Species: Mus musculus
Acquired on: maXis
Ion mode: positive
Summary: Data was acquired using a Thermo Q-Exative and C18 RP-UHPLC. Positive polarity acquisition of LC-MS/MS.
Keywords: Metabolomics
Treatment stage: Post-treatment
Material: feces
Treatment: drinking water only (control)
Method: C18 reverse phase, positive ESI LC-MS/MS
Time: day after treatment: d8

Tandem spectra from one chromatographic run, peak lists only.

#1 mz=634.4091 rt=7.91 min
top [>60%]: [634.407]
mid [5-25%]: [605.407]
low [<5%]: [115.075,233.169,313.196,336.252,337.233,375.197,378.337,433.241,543.176,627.309,632.297,632.722]

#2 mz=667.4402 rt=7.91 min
top [>60%]: [233.178,405.206,521.291,579.338,665.501]
high [25-60%]: [121.089,174.054,327.223,339.226,343.193,385.226,626.701,663.931,664.405]

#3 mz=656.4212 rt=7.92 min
top [>60%]: [656.421]
mid [5-25%]: [627.415]
low [<5%]: [117.088,193.082,303.140,321.252,327.239,351.239,361.179,389.256,477.267,596.386,599.394,627.917]

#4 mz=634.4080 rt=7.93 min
top [>60%]: [634.408]
low [<5%]: [81.071,115.077,117.094,226.951,301.142,327.226,337.234,338.238,364.347,433.231,463.295,605.403,605.906]

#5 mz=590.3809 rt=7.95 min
top [>60%]: [590.382]
high [25-60%]: [554.373,554.871]
mid [5-25%]: [109.106,121.072,180.095,325.223,411.363,504.315,509.301,532.659,555.365,576.178,588.388]

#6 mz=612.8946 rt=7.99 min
top [>60%]: [612.895]
mid [5-25%]: [108.082,133.088,176.147,333.231,343.209,363.349,389.258,574.873,583.398,583.893,584.388,594.393,611.229]

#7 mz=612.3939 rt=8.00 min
top [>60%]: [612.395]
mid [5-25%]: [583.389]
low [<5%]: [82.946,109.102,140.073,283.889,301.142,331.174,333.236,354.076,371.249,426.809,545.359,583.899]

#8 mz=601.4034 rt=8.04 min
top [>60%]: [325.210,337.205]
high [25-60%]: [301.134,319.192,320.195,338.205,389.216,447.260]
mid [5-25%]: [262.064,321.229,333.241,371.205,505.297,563.336]

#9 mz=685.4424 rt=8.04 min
top [>60%]: [685.440]
mid [5-25%]: [133.085,165.090,175.135,192.075,325.207,327.235,333.247,337.211,359.166,621.419,649.426,683.442,683.938]

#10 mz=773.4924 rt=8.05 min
top [>60%]: [773.494]
mid [5-25%]: [134.076,173.111,186.118,340.084,447.806,473.255,495.303,499.390,593.359,598.275,737.046,737.440,769.497]

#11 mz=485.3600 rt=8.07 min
top [>60%]: [483.378]
high [25-60%]: [482.370,485.357]
mid [5-25%]: [109.100,149.142,195.106,221.060,225.127,235.113,242.015,271.150,320.191,321.261,331.250]

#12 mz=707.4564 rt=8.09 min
top [>60%]: [707.455]
low [<5%]: [117.093,186.126,231.082,289.130,405.201,464.251,503.326,678.460,678.950,679.458,704.457,705.472,705.518]

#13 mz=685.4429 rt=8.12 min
top [>60%]: [685.442]
mid [5-25%]: [656.436]
low [<5%]: [115.076,175.132,176.142,233.170,329.251,333.245,361.183,405.207,477.263,635.427,656.940,657.442]

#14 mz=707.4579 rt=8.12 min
top [>60%]: [707.455]
mid [5-25%]: [678.447,704.458]
low [<5%]: [175.137,187.057,233.176,371.237,405.204,476.817,522.295,677.455,678.953,695.415,699.535]

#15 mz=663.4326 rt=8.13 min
top [>60%]: [663.429]
low [<5%]: [115.076,117.089,157.121,175.136,291.219,337.275,371.235,375.200,634.432,634.918,635.432,635.926,661.468]

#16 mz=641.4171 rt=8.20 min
top [>60%]: [641.414]
mid [5-25%]: [613.407]
low [<5%]: [99.081,103.040,117.093,151.076,327.226,365.216,369.846,493.786,574.392,612.411,612.911,639.404]

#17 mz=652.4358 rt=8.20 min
top [>60%]: [87.046,117.090,123.058,166.090,319.199,432.251,433.229,492.277,527.323,549.314,583.046,596.039,649.906]
high [25-60%]: [279.119]

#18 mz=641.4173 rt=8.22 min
top [>60%]: [641.416]
mid [5-25%]: [612.413,612.915]
low [<5%]: [79.071,99.083,331.170,332.174,389.200,389.250,574.389,581.376,586.714,605.412,613.422]

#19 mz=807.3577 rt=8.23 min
top [>60%]: [247.093,359.145,807.353]
high [25-60%]: [135.042,471.200,472.198]
mid [5-25%]: [248.099,360.147,361.149,583.250,584.249,695.306,803.515,804.514]

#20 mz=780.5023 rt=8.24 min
top [>60%]: [780.503]
mid [5-25%]: [103.041,177.117,186.123,233.174]
low [<5%]: [108.085,175.091,234.178,431.108,436.187,619.407,651.238,667.390,751.499]

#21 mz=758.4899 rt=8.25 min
top [>60%]: [758.488]
low [<5%]: [117.092,131.093,133.982,157.126,158.072,176.132,389.257,455.784,674.443,729.481,729.984,750.484,755.458]

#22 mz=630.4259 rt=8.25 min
top [>60%]: [117.091,389.251,447.255]
high [25-60%]: [87.041,115.077,117.055,195.004,244.144,246.021,304.897,389.210,505.302,563.343,621.377]

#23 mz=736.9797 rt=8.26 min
top [>60%]: [736.981]
mid [5-25%]: [108.089,390.254,707.481,707.961]
low [<5%]: [81.071,109.073,175.137,181.129,186.127,233.174,639.411,708.566,708.970]

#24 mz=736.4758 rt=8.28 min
top [>60%]: [736.477]
low [<5%]: [87.044,108.086,117.092,175.129,233.176,375.211,390.248,447.290,463.257,519.270,579.334,707.085,707.462]

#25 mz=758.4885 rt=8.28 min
top [>60%]: [758.490]
mid [5-25%]: [117.093]
low [<5%]: [79.066,101.096,103.040,158.965,273.186,396.732,485.354,595.361,721.995,725.948,729.479,729.986]

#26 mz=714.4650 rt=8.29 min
top [>60%]: [714.463]
low [<5%]: [99.085,108.090,175.134,303.145,361.187,369.292,512.298,535.300,593.343,685.456,685.966,686.470,712.439]

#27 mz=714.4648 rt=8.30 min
top [>60%]: [714.464]
low [<5%]: [90.976,117.091,175.135,187.059,233.179,303.145,306.270,327.223,389.254,447.287,685.456,685.967,686.482]

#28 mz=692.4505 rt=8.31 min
top [>60%]: [692.450]
low [<5%]: [99.079,117.093,157.120,313.194,313.218,375.202,656.432,656.933,657.443,663.445,663.941,664.949,665.429]

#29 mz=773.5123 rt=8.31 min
top [>60%]: [773.512]
mid [5-25%]: [115.077,131.067,175.131,504.811,711.442,754.701]
low [<5%]: [119.097,255.058,298.879,329.193,418.220,563.376,769.491]

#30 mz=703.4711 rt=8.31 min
top [>60%]: [99.080,115.076,117.094,205.106,361.182,419.225,477.261,478.275,651.391,700.488]
high [25-60%]: [103.041,226.948,593.350,660.293]

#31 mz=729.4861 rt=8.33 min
top [>60%]: [729.485]
mid [5-25%]: [117.093,131.072]
low [<5%]: [133.085,138.095,166.138,391.216,590.776,682.425,692.948,725.965,726.455,726.523,726.985]

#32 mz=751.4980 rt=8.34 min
top [>60%]: [751.496]
mid [5-25%]: [81.071,723.444,748.459,749.517]
low [<5%]: [85.918,97.067,118.099,133.084,151.088,714.466,714.975,723.898,748.966]

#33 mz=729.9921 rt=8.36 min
top [>60%]: [729.989]
mid [5-25%]: [175.131,306.278,692.462,692.947,728.459]
low [<5%]: [117.096,131.070,157.121,177.123,186.121,245.193,302.214,669.462]

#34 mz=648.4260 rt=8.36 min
top [>60%]: [648.427]
high [25-60%]: [612.418,612.914,613.414]
mid [5-25%]: [108.086,301.214,302.210,331.181,397.178,587.053,613.035,632.085,645.470,646.470]

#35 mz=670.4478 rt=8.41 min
top [>60%]: [670.448]
mid [5-25%]: [641.438]
low [<5%]: [117.092,301.216,331.169,370.342,505.304,564.379,610.409,621.400,641.947,642.435,667.405,668.418]

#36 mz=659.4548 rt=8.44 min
top [>60%]: [117.056]
high [25-60%]: [117.097,261.146,368.214,389.218,390.214,390.257,447.261,505.300,563.350,565.364,621.388,657.426,657.479]

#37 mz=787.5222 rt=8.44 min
top [>60%]: [787.520]
low [<5%]: [108.086,117.096,139.073,175.136,207.121,287.182,313.202,389.259,391.228,449.239,505.338,508.288,758.499]

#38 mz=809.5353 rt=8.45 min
top [>60%]: [809.535]
mid [5-25%]: [776.510]
low [<5%]: [99.081,103.040,108.090,151.088,157.128,186.127,197.125,207.129,343.235,681.461,697.447,780.545]

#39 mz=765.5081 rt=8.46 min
top [>60%]: [765.507]
low [<5%]: [100.085,108.083,117.092,157.104,175.136,186.129,405.216,406.212,521.294,736.503,737.021,754.214,763.436]

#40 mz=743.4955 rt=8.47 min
top [>60%]: [743.494]
low [<5%]: [108.088,117.094,137.108,233.176,285.142,371.236,477.263,478.265,511.828,669.405,683.484,714.484,715.497]

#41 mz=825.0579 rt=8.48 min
top [>60%]: [825.061]
mid [5-25%]: [133.094,465.256,754.975,823.542]
low [<5%]: [117.093,175.129,193.123,273.094,291.235,312.055,367.271,445.295,697.453]

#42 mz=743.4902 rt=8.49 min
top [>60%]: [743.490]
low [<5%]: [99.079,103.041,108.086,117.092,361.182,389.249,419.229,651.389,714.479,714.987,715.058,715.490,719.504]

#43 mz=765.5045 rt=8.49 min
top [>60%]: [765.505]
low [<5%]: [115.073,175.134,223.127,233.172,377.214,405.211,463.258,563.374,609.389,632.437,695.416,736.493,737.000]

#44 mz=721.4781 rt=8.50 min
top [>60%]: [721.478]
low [<5%]: [108.084,117.091,157.123,197.114,368.715,375.200,433.249,664.459,667.424,692.472,692.975,714.032,718.438]

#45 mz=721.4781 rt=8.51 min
top [>60%]: [721.476]
low [<5%]: [108.087,133.087,175.133,317.150,375.197,389.250,433.244,692.478,692.977,693.486,693.974,718.471,718.803]

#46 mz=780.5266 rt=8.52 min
top [>60%]: [780.524]
low [<5%]: [117.091,133.085,175.131,176.144,319.184,373.234,389.256,437.193,551.340,563.383,705.220,725.461,743.485]

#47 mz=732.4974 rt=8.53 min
top [>60%]: [103.039,729.472]
high [25-60%]: [133.084,147.064,361.187,419.235,420.227,477.278,517.300,535.307,593.350,651.401,709.441,729.981]

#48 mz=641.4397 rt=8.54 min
top [>60%]: [641.439]
low [<5%]: [115.074,117.091,234.183,313.201,389.250,441.259,447.286,448.288,526.816,563.379,581.389,621.424,638.398]

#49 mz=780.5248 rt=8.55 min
top [>60%]: [780.527]
mid [5-25%]: [175.133,260.133,343.229,389.250,399.171,445.259,609.392,778.568]
low [<5%]: [131.087,135.006,491.289,643.499,711.463]

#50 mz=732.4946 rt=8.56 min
top [>60%]: [103.040,104.048,117.092,205.107,331.213,371.238,699.464,699.963,709.431,728.460,729.477,729.979]
high [25-60%]: [419.228,535.309]

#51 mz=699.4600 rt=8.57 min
top [>60%]: [699.457]
mid [5-25%]: [670.480]
low [<5%]: [117.092,175.132,177.111,301.143,313.194,373.230,632.447,663.455,670.448,670.960,671.455,679.421]

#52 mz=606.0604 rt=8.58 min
top [>60%]: [606.059]
mid [5-25%]: [89.057,117.091,327.227,331.201,380.234,389.251,447.292,520.313,539.299,563.369,601.786,603.416,604.046]

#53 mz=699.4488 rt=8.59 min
top [>60%]: [699.448]
mid [5-25%]: [670.447,670.945]
low [<5%]: [87.046,175.134,331.168,389.250,447.247,447.291,448.305,484.302,644.101,669.435,671.451]

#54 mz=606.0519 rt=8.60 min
top [>60%]: [606.049]
mid [5-25%]: [79.067,117.094,135.114,141.087,246.130,313.186,389.243,401.262,447.304,505.327,551.367,563.368,603.406]

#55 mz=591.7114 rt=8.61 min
top [>60%]: [591.710]
mid [5-25%]: [133.086,313.200,344.224,389.245,415.301,426.750,460.801,498.310,505.320,509.287,567.324,589.012,589.432]

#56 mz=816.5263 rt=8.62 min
top [>60%]: [816.524]
low [<5%]: [87.042,117.089,151.087,157.121,186.123,448.282,449.229,564.385,678.092,739.446,787.514,788.016,811.621]

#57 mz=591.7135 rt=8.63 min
top [>60%]: [591.714]
mid [5-25%]: [133.084,223.138,241.917,300.909,349.192,412.254,440.267,451.246,502.310,557.344,589.034,589.376,589.426]

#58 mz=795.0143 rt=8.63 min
top [>60%]: [795.015]
low [<5%]: [103.036,108.087,121.091,157.121,174.987,175.131,222.130,336.984,389.249,579.336,637.389,766.521,780.465]

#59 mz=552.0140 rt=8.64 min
top [>60%]: [389.250,505.333,552.011]
high [25-60%]: [93.074,103.037,157.101,229.972,241.129,277.307,305.157,319.147,425.246,447.292,449.228]

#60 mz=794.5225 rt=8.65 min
top [>60%]: [794.523]
low [<5%]: [103.039,117.093,157.121,175.131,233.173,371.235,389.255,463.248,637.381,766.013,766.538,791.837,792.514]

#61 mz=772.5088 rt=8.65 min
top [>60%]: [772.510]
low [<5%]: [99.083,108.086,157.124,175.130,226.954,233.174,291.217,313.195,447.295,563.381,652.397,748.182,755.191]

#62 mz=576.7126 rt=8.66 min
top [>60%]: [576.710]
mid [5-25%]: [108.087,301.199,331.212,338.690,349.189,371.240,372.242,477.792,505.343,523.317,528.357,551.905,574.038]

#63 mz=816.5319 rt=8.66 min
top [>60%]: [816.534]
mid [5-25%]: [157.123,781.013,783.506,787.532,788.042]
low [<5%]: [108.085,117.092,161.084,187.097,231.140,391.191,761.207,797.480]

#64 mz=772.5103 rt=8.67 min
top [>60%]: [772.511]
low [<5%]: [117.090,157.102,157.124,186.122,233.178,303.141,419.224,447.306,477.268,651.398,743.498,748.489,767.475]

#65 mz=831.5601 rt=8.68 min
top [>60%]: [831.558]
mid [5-25%]: [563.372,829.038]
low [<5%]: [101.101,115.079,116.116,144.076,371.245,377.215,479.295,537.341,827.549,828.029,828.528]

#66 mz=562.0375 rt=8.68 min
top [>60%]: [562.036]
mid [5-25%]: [59.019,87.050,103.043,118.097,222.910,319.145,331.209,332.254,371.250,389.257,396.235,447.291,454.291]

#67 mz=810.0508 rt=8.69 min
top [>60%]: [810.049]
low [<5%]: [117.091,154.115,157.122,215.143,291.223,389.257,448.449,563.377,739.505,780.010,806.005,807.561,808.523]

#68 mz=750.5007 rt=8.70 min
top [>60%]: [750.499]
mid [5-25%]: [748.157]
low [<5%]: [103.041,108.087,115.077,117.092,233.178,317.162,491.285,721.491,747.486,747.829,748.494,748.819]

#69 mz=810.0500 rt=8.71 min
top [>60%]: [810.050]
low [<5%]: [186.129,215.132,313.200,319.173,359.215,363.258,389.243,447.322,506.350,680.467,806.517,807.579,808.527]

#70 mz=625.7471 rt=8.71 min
top [>60%]: [625.747]
high [25-60%]: [623.039]
mid [5-25%]: [117.090,177.114,283.179,331.211,371.239,481.267,509.253,541.018,622.037,623.379,623.732,624.043]

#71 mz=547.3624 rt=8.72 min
top [>60%]: [547.360]
high [25-60%]: [175.135,363.201,389.252,545.373]
mid [5-25%]: [79.065,115.076,195.092,305.157,313.200,377.220,474.303,491.281,544.587]

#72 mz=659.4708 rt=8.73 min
top [>60%]: [389.253,447.297,505.339]
high [25-60%]: [117.092,331.212,448.299,487.325]
mid [5-25%]: [99.082,175.137,273.166,563.385,601.406,621.417,656.108]

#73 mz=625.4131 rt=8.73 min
top [>60%]: [622.035,625.413]
high [25-60%]: [623.038]
mid [5-25%]: [99.084,112.046,240.918,477.991,505.329,540.015,541.015,558.028,623.390,623.445,623.720]

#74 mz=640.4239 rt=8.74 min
top [>60%]: [640.421]
mid [5-25%]: [389.253,563.380]
low [<5%]: [90.978,166.089,175.135,397.735,436.287,447.294,470.104,525.290,596.736,600.891,637.730]

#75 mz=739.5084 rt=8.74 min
top [>60%]: [103.042,117.092,433.240,447.304,607.369,665.417,670.459,736.989]
high [25-60%]: [357.189,389.253,447.258,678.454,718.481,723.457]

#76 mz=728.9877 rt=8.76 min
top [>60%]: [728.989]
mid [5-25%]: [699.983]
low [<5%]: [117.112,259.118,371.234,376.204,393.247,432.285,505.335,699.488,700.988,703.201,703.795,704.139]

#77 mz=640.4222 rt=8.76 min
top [>60%]: [640.420]
mid [5-25%]: [133.110,157.123,363.231,389.256,433.282,505.343,506.340,539.306,563.388,571.359,585.732,594.348,638.386]

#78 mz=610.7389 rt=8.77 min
top [>60%]: [610.736]
mid [5-25%]: [87.044,117.093,135.009,382.228,389.223,389.252,440.278,447.289,476.278,492.330,495.291,608.049,608.385]

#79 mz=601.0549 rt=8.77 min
top [>60%]: [601.055]
mid [5-25%]: [87.045,117.092,175.132,271.149,313.203,382.226,382.726,389.260,393.223,407.229,440.271,447.295,537.295]

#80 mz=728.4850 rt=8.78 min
top [>60%]: [728.485]
low [<5%]: [117.095,389.217,389.254,447.265,505.334,670.468,673.790,699.481,699.981,700.490,703.456,703.803,709.461]

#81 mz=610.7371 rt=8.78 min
top [>60%]: [610.735]
mid [5-25%]: [115.076,117.093,175.133,313.196,315.178,407.186,447.302,505.335,527.341,553.324,567.338,608.396,608.715]

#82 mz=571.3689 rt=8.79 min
top [>60%]: [571.368]
mid [5-25%]: [117.093,144.081,275.106,283.165,300.891,302.217,344.224,389.259,391.196,391.254,440.252,447.293,569.535]

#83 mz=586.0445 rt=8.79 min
top [>60%]: [586.044]
high [25-60%]: [389.252]
mid [5-25%]: [115.007,186.130,349.187,363.165,375.212,447.286,551.347,554.868,566.717,581.296,582.719,584.348]

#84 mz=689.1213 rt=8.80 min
top [>60%]: [689.119]
mid [5-25%]: [115.081,133.087,177.110,447.291,449.272,476.300,630.093,634.091]
low [<5%]: [119.104,285.186,609.380,629.758,641.438]

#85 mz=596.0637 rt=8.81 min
top [>60%]: [596.059]
mid [5-25%]: [115.075,117.092,331.209,389.242,393.216,451.257,476.294,581.348,593.695]
low [<5%]: [447.297,476.335,531.361,563.376]

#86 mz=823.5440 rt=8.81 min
top [>60%]: [823.547]
low [<5%]: [108.086,117.093,175.140,389.254,405.219,521.301,579.340,637.379,746.082,787.565,794.546,795.028,795.547]

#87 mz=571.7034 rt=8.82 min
top [>60%]: [571.705]
mid [5-25%]: [115.076,347.205,363.190,367.215,371.239,374.231,375.233,396.238,425.265,439.760,483.312,497.796,540.335]

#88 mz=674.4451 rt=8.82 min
top [>60%]: [674.442]
mid [5-25%]: [133.087,144.074,498.302,498.804,535.341,615.077,670.962,671.462,671.970,672.461]
low [<5%]: [175.136,614.748,615.423]

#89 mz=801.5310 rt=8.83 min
top [>60%]: [801.532]
low [<5%]: [103.041,108.087,117.090,157.101,230.132,389.255,447.294,477.272,765.511,767.462,772.533,773.033,782.518]

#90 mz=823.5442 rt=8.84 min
top [>60%]: [823.546]
low [<5%]: [157.124,186.124,244.169,329.163,377.226,389.252,405.215,447.301,579.349,709.435,781.862,794.540,795.040]

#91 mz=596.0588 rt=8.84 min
top [>60%]: [596.057]
mid [5-25%]: [133.091,144.079,313.199,393.206,566.389,567.323,581.351,594.038]
low [<5%]: [103.041,158.965,332.201,465.266,481.219]
